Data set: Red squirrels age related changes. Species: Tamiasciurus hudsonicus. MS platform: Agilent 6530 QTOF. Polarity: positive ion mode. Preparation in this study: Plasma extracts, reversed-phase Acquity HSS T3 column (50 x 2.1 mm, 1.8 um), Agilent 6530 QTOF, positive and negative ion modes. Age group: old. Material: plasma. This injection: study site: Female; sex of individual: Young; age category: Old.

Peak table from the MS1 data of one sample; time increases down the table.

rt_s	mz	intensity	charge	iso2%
1366	688.453	4.0e3	-	-
1366	810.578	3.8e3	-	-
1366	635.445	3.7e3	-	-
1366	559.399	3.6e3	-	-
1366	851.530	3.6e3	-	-
1366	730.455	3.4e3	-	-
1366	245.227	3.1e3	-	-
1366	535.383	3.0e3	-	-
1366	878.543	3.0e3	-	-
1366	707.457	2.9e3	-	-
1366	327.227	2.9e3	-	-
1366	443.205	2.9e3	-	-
1366	721.461	2.7e3	-	-
1366	330.165	1.3e4	1	-
1366	664.425	1.2e4	1	26
1366	718.436	1.2e4	-	-
1366	610.409	1.0e4	-	-
1366	650.439	9.9e3	1	29
1366	605.442	9.1e3	1	-
1366	519.346	8.6e3	-	-
1366	670.410	8.3e3	1	-
1366	271.241	7.4e3	-	-
1366	509.350	7.3e3	-	-
1366	365.199	7.2e3	-	-
1366	648.433	6.8e3	-	-
1366	453.337	6.7e3	-	-
1366	698.438	6.5e3	1	57
1366	335.249	6.4e3	-	-
1366	267.267	6.3e3	-	-
1366	445.328	6.2e3	-	-
1366	868.557	6.2e3	1	-
1366	704.450	6.1e3	1	-
1366	645.442	5.5e3	-	-
1366	719.449	5.2e3	-	-
1366	591.447	4.9e3	-	-
1366	283.261	4.8e3	-	-
1366	510.356	4.6e3	-	-
1366	702.445	4.6e3	-	-
1366	365.272	3.9e3	-	-
1366	309.239	3.9e3	-	-
1366	722.457	3.5e3	-	-
1366	434.790	3.5e3	-	-
1366	636.435	3.4e3	-	-
1366	471.322	3.4e3	-	-
1366	317.214	3.4e3	-	-
1366	804.541	3.3e3	-	-
1366	680.447	3.2e3	-	-
1366	513.351	3.0e3	-	-
1366	662.446	2.8e3	-	-
1366	440.227	2.7e3	-	-
1366	592.438	2.6e3	-	-
1366	706.460	2.5e3	-	-
1366	748.464	2.5e3	-	-
1367	672.419	1.4e4	1	-
1367	330.275	1.4e4	1	-
1367	389.274	1.4e4	-	-
1367	475.339	1.4e4	1	-
1367	467.315	1.4e4	-	-
1367	449.327	9.7e3	-	-
1367	491.354	9.5e3	1	-
1367	611.422	9.5e3	-	-
1367	622.400	9.3e3	-	-
1367	467.206	8.8e3	-	-
1367	708.427	8.8e3	1	-
1367	621.422	7.4e3	-	-
1367	489.350	6.7e3	1	-
1367	360.219	6.1e3	-	-
1367	366.193	6.0e3	-	-
1367	603.429	5.4e3	-	-
1367	832.565	4.9e3	1	-
1367	674.435	4.6e3	-	-
1367	433.235	4.2e3	-	-
1367	678.449	3.9e3	-	-
1367	495.340	3.5e3	-	-
1367	660.430	3.4e3	-	-
1367	686.634	3.3e3	-	-
1367	515.362	3.1e3	-	-
1367	689.451	3.1e3	-	-
1367	637.427	2.9e3	-	-
1367	656.407	2.6e3	-	-
1367	674.572	2.6e3	-	-
1367	203.053	2.6e3	-	-
1367	444.167	2.5e3	-	-
1367	458.336	7.3e3	-	-
1367	643.432	4.3e3	-	-
1367	661.459	4.2e3	-	-
1367	679.454	3.6e3	-	-
1367	663.449	3.4e3	-	-
1367	756.478	3.1e3	-	-
1368	585.451	1.4e4	1	-
1368	854.553	8.4e3	1	-
1368	647.439	8.2e3	-	-
1368	341.165	7.1e3	-	-
1368	323.256	6.5e3	-	-
1368	641.423	5.7e3	1	-
1368	429.301	5.2e3	-	-
1368	653.432	2.9e3	-	-
1368	686.408	1.3e4	-	-
1368	428.790	6.1e3	-	-
1368	334.168	5.9e3	-	-
